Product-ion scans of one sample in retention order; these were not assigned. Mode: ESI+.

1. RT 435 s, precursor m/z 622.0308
149.9482, 6
226.0331, 8
227.9273, 7
246.9239, 9
265.9487, 6
287.9425, 7
288.9363, 7
292.9254, 7
353.1350, 7
371.9710, 8
384.8598, 6
412.8395, 10
418.7396, 6
437.8445, 9
438.1253, 6
438.8547, 6
445.8164, 6
460.7571, 9
475.9914, 13
477.9817, 12
479.7952, 7
486.0189, 6
492.8940, 7
500.8261, 6
504.1589, 8
514.8577, 6
533.7482, 7
538.3414, 8
538.7454, 7
540.0139, 8
541.0048, 6
563.0138, 6
563.7625, 8
596.7991, 6
607.9595, 10
622.0251, 100

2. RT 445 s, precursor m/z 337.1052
99.9900, 7
139.0750, 7
204.0681, 11
240.8915, 9
253.9185, 13
254.9110, 9
258.9066, 5
261.9259, 9
290.8952, 6
291.9020, 6
294.9278, 6
294.9674, 6
307.1378, 7
310.0763, 9
312.9105, 14
313.9082, 6
314.3926, 8
329.9390, 7
331.9268, 10
332.3952, 13
335.2293, 4
335.2664, 17
337.1068, 100

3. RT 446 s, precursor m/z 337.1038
183.2058, 9
193.0354, 5
196.9403, 9
207.1579, 6
212.9099, 6
244.9784, 4
258.0381, 9
259.9284, 5
269.0834, 7
275.2239, 12
276.9352, 6
280.0889, 9
290.8986, 7
292.0265, 9
294.9170, 14
295.2332, 6
300.8908, 8
306.8820, 6
308.9074, 13
313.1993, 10
314.9296, 11
317.1667, 4
324.1088, 6
326.9276, 9
327.8958, 9
330.9255, 4
331.2098, 7
337.1033, 100

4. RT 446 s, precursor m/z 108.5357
87.0030, 62
95.0298, 29
96.0104, 100

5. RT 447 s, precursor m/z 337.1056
87.9523, 7
91.0549, 7
95.0803, 8
125.0742, 5
211.1052, 7
252.8789, 5
255.8735, 6
267.1187, 7
269.9302, 7
276.8848, 4
276.9118, 10
284.8782, 4
287.0776, 5
288.8795, 7
290.8962, 7
298.2746, 7
298.9171, 6
299.9135, 9
300.8948, 8
303.8886, 6
304.1868, 6
308.9061, 13
312.9270, 7
315.9202, 12
317.9355, 5
330.8224, 4
335.1893, 7
335.2552, 10
337.1060, 100

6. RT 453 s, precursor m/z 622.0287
239.0792, 7
239.9499, 6
277.0964, 6
290.9402, 6
331.9634, 7
341.3965, 14
345.0245, 6
361.1896, 9
363.1914, 7
368.8719, 8
390.4264, 6
393.9814, 6
413.9747, 7
430.8829, 8
437.8144, 7
446.8698, 6
452.0481, 10
461.8281, 7
468.8313, 11
477.7517, 6
482.7769, 7
491.0505, 7
514.4804, 7
516.1213, 6
528.7867, 8
530.7469, 6
536.2219, 8
553.4487, 9
569.7903, 6
578.5222, 6
584.5891, 6
597.9995, 6
603.0355, 6
620.3046, 6
620.4102, 7
622.0278, 100

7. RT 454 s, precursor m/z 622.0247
131.0585, 9
196.0983, 9
249.9956, 9
257.1305, 10
262.9339, 9
287.9674, 11
320.8759, 7
353.0118, 10
362.8267, 8
387.1590, 8
391.8718, 7
392.3393, 8
398.0808, 9
398.8649, 8
405.8585, 9
410.8170, 8
411.9919, 13
413.9776, 11
415.9690, 12
455.7496, 17
462.1947, 8
466.3258, 11
492.3769, 9
496.7485, 10
503.7648, 10
528.0173, 8
535.8426, 13
544.8250, 7
552.2764, 8
558.0253, 8
564.9423, 9
566.6033, 11
572.7913, 8
575.1583, 8
620.3956, 9
622.0327, 100

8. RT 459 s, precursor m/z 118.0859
76.9275, 8
94.9432, 13
118.0842, 100

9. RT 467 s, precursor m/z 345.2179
120.9619, 15
133.0284, 5
136.9169, 6
138.9644, 7
163.0782, 8
183.9665, 9
213.9438, 7
233.0852, 19
233.1396, 7
234.0961, 6
239.9989, 4
250.9978, 4
251.0974, 27
254.0199, 5
261.1565, 3
266.9270, 8
270.9203, 4
285.9524, 5
286.9160, 5
289.2882, 8
294.9597, 8
296.8799, 6
301.8998, 13
312.8558, 7
318.8911, 10
319.8766, 7
326.3442, 6
326.9452, 7
328.1188, 6
329.1382, 7
330.8320, 5
335.8370, 10
345.2199, 100

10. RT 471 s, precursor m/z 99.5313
80.9752, 32
86.0213, 46
87.0075, 100
88.0047, 42
90.9504, 43
92.9853, 32
96.0092, 41
97.0302, 86

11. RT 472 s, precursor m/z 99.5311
87.0029, 100

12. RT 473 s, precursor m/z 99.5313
88.0046, 59
88.0256, 100
98.0077, 65

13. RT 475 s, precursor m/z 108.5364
87.0038, 47
96.0092, 100
98.0104, 16
99.9484, 26

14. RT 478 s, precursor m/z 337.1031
253.1414, 10
257.9304, 9
260.8925, 11
265.1707, 13
267.1281, 9
272.8822, 3
276.9012, 7
286.9256, 6
289.0663, 5
293.1166, 6
294.8989, 5
295.0678, 7
301.9178, 8
308.9026, 29
312.9300, 4
313.2090, 5
315.9076, 7
317.2475, 7
321.3937, 5
326.8770, 7
337.1058, 100

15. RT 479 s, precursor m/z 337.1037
113.1329, 9
174.8821, 10
229.0852, 9
234.9691, 11
249.9076, 6
254.8757, 8
256.8572, 7
299.7359, 10
300.9237, 9
302.0644, 7
305.0883, 6
308.9043, 6
312.9162, 6
323.6747, 6
326.9202, 6
330.8946, 5
335.0265, 10
337.1060, 100

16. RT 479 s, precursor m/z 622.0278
210.9188, 6
269.9416, 10
274.9376, 6
290.0078, 5
329.9610, 6
350.8575, 6
361.3561, 6
381.3734, 7
413.9741, 5
419.8689, 7
426.0865, 6
437.8489, 6
442.9425, 6
475.9933, 7
478.7610, 5
483.0032, 6
496.0004, 6
508.6051, 8
508.8281, 7
519.2410, 6
527.2146, 9
530.5668, 10
533.4820, 5
540.0046, 6
567.7394, 7
567.9276, 5
571.3127, 7
573.1030, 7
576.8918, 6
578.1539, 5
581.0815, 6
589.6533, 6
590.4905, 9
592.0241, 6
603.4565, 6
622.0317, 100

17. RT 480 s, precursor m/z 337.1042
85.1026, 8
97.1039, 6
97.9922, 6
211.1078, 7
220.9634, 6
233.2318, 5
248.8242, 6
264.8354, 6
272.8839, 8
281.0730, 6
282.9073, 8
287.0013, 6
290.0823, 8
290.8953, 5
294.9308, 17
295.9039, 6
298.8524, 4
301.8850, 10
302.9031, 8
307.9011, 7
308.9174, 10
330.8026, 4
333.3387, 7
335.3644, 6
337.1031, 100

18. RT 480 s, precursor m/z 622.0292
81.0684, 7
164.1519, 6
181.9975, 6
204.9788, 5
212.9128, 7
269.9341, 6
301.0994, 7
307.1241, 6
329.9521, 7
336.8853, 6
349.8395, 8
350.8439, 7
351.9568, 6
364.2413, 6
392.8073, 7
413.9753, 6
436.9624, 6
440.9162, 5
445.3355, 7
482.7168, 6
493.8602, 6
497.7971, 10
506.2512, 8
506.3546, 7
519.2867, 6
520.1896, 7
536.8065, 6
543.7914, 5
544.9025, 9
558.9764, 6
560.2589, 8
579.9003, 8
591.3837, 7
596.1741, 6
620.2663, 7
622.0264, 100

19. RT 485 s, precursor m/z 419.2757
205.9675, 5
229.9557, 5
235.0884, 4
251.0776, 4
259.1009, 5
288.8386, 4
290.8970, 5
295.9998, 4
300.8969, 5
308.8752, 5
320.8821, 5
330.8539, 4
332.8988, 5
333.3631, 4
335.2085, 4
336.3896, 5
339.8767, 5
340.8889, 4
351.0872, 4
355.8741, 4
356.8744, 7
358.8432, 4
359.8727, 4
360.8763, 4
365.8665, 6
367.3940, 4
367.8669, 4
369.8557, 6
376.3856, 5
387.0417, 4
393.8617, 6
396.7742, 4
400.7689, 5
414.0375, 4
416.7197, 7
419.2772, 100

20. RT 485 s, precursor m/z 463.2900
81.0642, 8
85.1059, 9
98.9863, 6
116.9942, 8
127.0164, 11
131.0859, 10
254.9511, 7
257.1365, 7
259.1076, 7
292.8199, 7
322.3555, 7
327.8757, 9
337.2741, 100
337.8205, 8
338.2719, 12
339.8952, 7
341.8196, 7
347.8341, 6
352.8789, 7
358.9103, 6
360.7983, 6
380.9125, 10
388.9444, 9
390.2789, 7
391.8591, 8
392.3250, 8
412.8462, 14
419.1658, 7
423.4678, 8
426.6981, 7
437.0359, 7
452.7756, 12
456.8241, 10
460.2705, 8
460.7807, 9
461.2852, 7

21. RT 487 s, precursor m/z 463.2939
97.1006, 7
98.9861, 5
109.0985, 10
123.1156, 5
135.1157, 6
146.0729, 7
155.0107, 10
183.0423, 18
190.9593, 5
195.9943, 6
201.0538, 9
224.8974, 5
263.2370, 7
269.9163, 6
270.9868, 6
297.9763, 6
331.3737, 5
337.1692, 6
337.2762, 100
338.2858, 12
355.1690, 5
357.8691, 6
358.3685, 6
358.8484, 6
392.7427, 6
394.8090, 7
395.3415, 6
398.8534, 7
401.7842, 7
412.9371, 7
425.8141, 7
442.2152, 5
443.3469, 8
451.2110, 8
453.2076, 5
457.0293, 5

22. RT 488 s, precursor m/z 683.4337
139.1153, 2
153.0950, 2
169.0933, 3
172.0650, 3
209.1091, 2
243.1183, 2
253.0237, 3
373.2490, 3
388.9297, 2
408.8389, 3
409.3228, 2
427.8373, 2
443.1641, 2
454.4830, 3
465.1268, 2
473.2232, 2
479.6989, 2
486.7094, 4
490.1194, 2
499.4056, 4
520.2565, 3
527.1929, 2
528.2208, 2
530.7852, 3
540.7996, 3
542.2361, 3
566.7574, 3
568.2996, 2
590.2021, 2
597.3217, 4
599.7554, 3
616.2697, 3
622.6716, 3
648.7488, 3
680.4811, 7
683.4366, 100

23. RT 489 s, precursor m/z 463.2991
81.0685, 2
83.0475, 1
155.1124, 2
166.1010, 2
183.0387, 4
186.0859, 3
199.0892, 1
283.8413, 1
320.8873, 2
329.3781, 2
337.2225, 2
337.2712, 20
338.2801, 4
339.3934, 1
350.8553, 1
357.8681, 2
366.8633, 3
368.8273, 2
371.4597, 2
377.1860, 2
390.8418, 2
394.1926, 2
394.8340, 2
405.8638, 2
408.4404, 2
416.1815, 2
420.9434, 2
427.3294, 3
433.0204, 2
435.1876, 1
440.3561, 2
442.0838, 1
448.8578, 2
451.1363, 1
454.2273, 1
463.3027, 100

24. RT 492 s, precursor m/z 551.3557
115.9609, 6
122.0715, 5
145.0014, 4
171.0613, 4
229.9406, 5
257.0092, 4
314.8716, 5
317.1688, 4
326.8884, 4
364.9073, 4
365.8282, 5
381.2529, 4
390.3589, 5
395.4849, 5
397.7525, 4
411.8487, 4
415.0551, 5
444.8507, 5
446.2418, 5
490.9945, 5
497.1154, 5
500.0027, 5
509.2789, 4
509.8241, 4
513.3258, 4
517.9206, 6
519.0153, 6
519.4922, 4
527.0042, 4
527.9890, 4
536.9978, 4
539.9946, 4
540.7850, 5
548.6136, 5
549.3466, 6
551.3551, 100

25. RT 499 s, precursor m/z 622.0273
191.9627, 6
207.9803, 7
209.0259, 6
250.9079, 7
290.9226, 6
313.0613, 6
314.8596, 6
338.8994, 8
340.1153, 8
348.9357, 7
395.9684, 6
418.8985, 6
441.7375, 8
446.5003, 6
461.1036, 8
468.8231, 6
478.4633, 8
479.5349, 9
481.3095, 8
488.8013, 6
488.8740, 7
490.8087, 7
507.2180, 7
510.2983, 6
525.8728, 6
530.7745, 7
536.7902, 8
551.6958, 8
553.7502, 7
578.2568, 8
598.9606, 8
607.2726, 7
610.3727, 6
619.4453, 17
620.4380, 13
622.0303, 100

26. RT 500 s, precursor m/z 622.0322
233.0504, 8
247.1249, 8
266.9319, 10
271.9225, 9
302.0252, 12
331.9531, 11
335.8691, 9
346.0347, 7
348.1977, 11
359.8715, 8
369.3799, 9
393.9798, 9
394.9792, 8
397.2065, 7
399.3559, 8
419.8346, 8
426.8359, 10
427.3308, 8
429.8376, 9
437.8478, 9
438.3312, 9
463.2545, 8
489.1356, 9
523.6026, 8
526.8290, 9
528.2826, 10
540.0064, 9
552.7545, 11
554.3946, 9
578.4548, 9
600.7748, 10
619.4230, 14
619.4611, 26
620.4036, 8
620.4442, 9
622.0295, 100

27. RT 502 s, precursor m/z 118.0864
75.9225, 9
118.0860, 100

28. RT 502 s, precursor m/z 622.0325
164.9300, 6
212.9193, 6
270.9220, 7
274.9414, 6
287.9463, 7
290.9417, 6
360.3837, 8
360.9606, 9
381.0799, 7
388.3581, 8
389.8557, 10
395.9631, 6
397.8367, 8
420.8311, 6
421.8419, 7
439.8542, 8
459.8216, 6
463.8084, 8
466.3842, 8
482.2367, 6
501.2093, 7
509.7982, 10
512.7479, 6
515.7844, 6
533.7872, 6
535.2723, 7
556.7432, 7
577.3438, 6
594.7603, 6
594.9686, 8
605.2325, 8
619.2603, 6
619.4429, 19
620.4473, 19
620.5082, 6
622.0319, 100

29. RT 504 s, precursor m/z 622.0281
229.9182, 8
252.8676, 8
274.9356, 11
277.0925, 8
279.8981, 8
299.9118, 9
333.8565, 7
359.8692, 9
360.3676, 7
373.9566, 7
390.8477, 9
393.9897, 8
396.3253, 8
410.8379, 8
412.7507, 8
413.9954, 10
425.3136, 7
427.8543, 8
432.3991, 8
440.8631, 8
446.8303, 8
449.7772, 10
455.9843, 7
458.0031, 8
466.3293, 8
475.0221, 13
475.9971, 17
477.4398, 7
513.8243, 9
515.4572, 7
539.9999, 10
547.5540, 12
553.2768, 8
568.2773, 7
619.4406, 21
622.0320, 100

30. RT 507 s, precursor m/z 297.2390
83.0777, 14
84.9618, 31
97.0957, 11
139.0721, 7
149.1310, 7
167.0502, 10
197.0118, 8
206.8797, 12
214.9167, 8
232.9294, 11
250.8636, 8
250.9377, 18
269.9047, 10
270.1565, 13
270.9188, 9
273.9454, 10
274.9188, 7
275.8626, 12
276.9359, 18
277.9178, 13
297.2409, 100

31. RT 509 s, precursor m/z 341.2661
99.9823, 5
116.9945, 6
163.0766, 4
200.0030, 4
208.9894, 7
211.0273, 5
213.0555, 5
230.0506, 4
242.9092, 5
268.8886, 8
269.1161, 3
298.9201, 3
299.9084, 5
304.9329, 6
304.9618, 4
308.3736, 5
312.8568, 6
313.0247, 5
316.8712, 11
317.8934, 4
321.0591, 3
321.3697, 6
322.9300, 4
330.3910, 4
338.8442, 3
339.1178, 10
341.2651, 100

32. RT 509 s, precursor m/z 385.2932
199.9352, 5
214.1498, 6
218.1081, 5
238.9398, 3
242.9186, 3
273.8863, 3
290.9011, 3
295.8949, 4
297.2501, 2
301.3679, 4
303.0575, 4
322.0910, 5
326.9182, 3
329.8892, 4
332.8876, 3
340.0006, 3
345.2172, 3
345.2479, 3
346.3839, 4
346.8617, 3
352.2086, 5
353.0010, 4
356.8189, 9
360.2525, 2
365.9106, 3
366.1175, 3
367.8460, 4
371.2341, 4
375.1190, 3
379.0491, 4
379.0763, 6
383.2626, 2
385.2913, 100

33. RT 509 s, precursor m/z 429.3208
137.0033, 6
149.0614, 9
229.0849, 6
241.1888, 7
247.8485, 6
252.8409, 13
260.9113, 10
273.8917, 8
279.8571, 5
301.9066, 7
309.9036, 9
314.2738, 5
321.3882, 9
326.2952, 7
327.9449, 7
329.8503, 6
335.3133, 5
337.8616, 7
344.0430, 5
349.8693, 7
359.1285, 8
360.8643, 5
361.8525, 8
374.3612, 12
380.7947, 6
385.8543, 6
386.9005, 9
389.2493, 5
390.3817, 12
391.8360, 5
398.3695, 11
401.1549, 6
404.2195, 7
410.3703, 7
410.8368, 9
429.3203, 100

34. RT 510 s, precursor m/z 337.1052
151.0959, 6
157.9681, 8
167.1457, 10
178.8889, 5
212.9206, 8
230.0629, 5
254.1329, 6
254.8728, 6
261.9055, 8
269.9648, 5
290.8323, 7
296.3312, 5
299.8982, 8
301.9865, 6
308.8614, 5
308.9097, 5
313.8793, 4
315.1023, 7
318.8862, 5
334.8914, 6
335.3073, 5
337.1066, 100

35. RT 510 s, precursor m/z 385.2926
79.0574, 11
140.1402, 13
174.9423, 8
204.1225, 7
232.9861, 8
252.9937, 7
275.0971, 9
278.9203, 12
281.1228, 14
289.1434, 13
291.1076, 11
293.3032, 12
294.0746, 11
298.9191, 9
318.9101, 6
328.8961, 14
329.8983, 11
331.0841, 16
335.9690, 7
337.0961, 8
339.3895, 10
339.8854, 9
342.9251, 7
343.8700, 11
356.8665, 8
357.1279, 17
365.9113, 8
366.1205, 7
369.2647, 9
375.0208, 5
375.1033, 9
376.7458, 6
382.8601, 12
383.0056, 7
385.2957, 100

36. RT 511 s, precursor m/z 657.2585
146.0932, 7
257.1350, 7
310.9090, 8
375.8354, 7
438.1344, 8
439.1507, 12
439.3331, 9
441.1372, 9
441.1894, 14
450.8057, 9
467.1791, 12
468.1749, 8
468.3212, 8
469.1868, 23
477.8518, 9
481.1596, 14
482.1055, 7
483.4385, 7
496.1721, 18
497.1737, 10
500.1656, 8
502.8064, 11
513.1863, 8
560.7466, 7
569.2452, 21
570.2088, 9
570.2358, 9
570.7645, 8
597.2352, 100
598.2330, 35
599.2388, 28
600.2293, 8
601.1918, 8
629.2787, 11
642.6525, 10
657.2559, 79

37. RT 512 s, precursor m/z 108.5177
87.0056, 49
88.0053, 51
96.0106, 100
96.9809, 24
98.0102, 59
104.0375, 51

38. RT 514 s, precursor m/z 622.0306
175.0135, 6
221.9949, 6
245.9363, 15
246.9212, 8
255.3207, 9
277.0264, 9
293.1213, 6
339.2209, 8
339.9278, 7
370.3030, 13
375.0320, 7
386.8128, 11
391.3592, 6
404.3190, 7
413.2076, 13
415.3212, 6
418.7576, 8
428.4561, 9
447.9633, 6
458.3641, 9
464.8061, 8
470.7355, 7
477.9882, 10
478.3364, 8
482.8031, 6
526.8560, 7
535.7609, 9
548.4421, 7
577.9814, 8
579.7724, 7
581.2784, 9
586.8661, 8
597.9156, 7
609.7378, 8
619.4475, 18
622.0240, 100

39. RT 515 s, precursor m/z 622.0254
125.9892, 12
154.9272, 13
165.1292, 11
186.9661, 12
207.9529, 11
250.9141, 11
254.9954, 11
289.9410, 14
326.6699, 16
340.8519, 13
370.8670, 14
380.4554, 14
380.8319, 14
383.8096, 12
389.8438, 14
391.8485, 13
392.8588, 11
400.3630, 11
404.4865, 13
408.8260, 12
420.3390, 13
506.8067, 15
516.7637, 11
519.7968, 12
522.8309, 12
524.7511, 13
525.7772, 13
540.0140, 14
543.5703, 15
544.2316, 16
569.5634, 16
579.9213, 13
588.7441, 15
602.9125, 11
619.4302, 13
622.0320, 100

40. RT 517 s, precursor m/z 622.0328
181.9546, 31
246.9265, 30
248.9226, 26
269.9353, 27
329.8778, 31
351.9545, 44
363.7723, 32
368.8819, 51
377.8858, 26
399.3571, 33
399.7915, 33
412.9819, 46
430.8660, 31
438.2807, 38
451.3789, 35
453.7639, 27
461.1901, 36
466.7331, 31
471.7877, 30
472.1756, 31
476.2286, 35
477.9965, 26
478.2845, 29
480.7665, 36
490.1998, 32
525.7937, 31
549.9881, 30
565.2982, 37
575.2355, 35
600.0891, 27
602.2516, 29
605.2412, 60
606.2404, 39
619.2303, 29
619.4084, 100
620.3646, 54

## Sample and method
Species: Citrus sinensis
Instrument: maXis 4G
Preparation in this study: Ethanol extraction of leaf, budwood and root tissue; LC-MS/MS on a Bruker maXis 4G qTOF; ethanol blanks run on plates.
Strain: Parson Brown scion
Setting: orchard grove
Disease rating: 3.5
Extract: ethanol
Health: Sick
Genotype: rootstock Sour Orange
Material: Budwood
Study: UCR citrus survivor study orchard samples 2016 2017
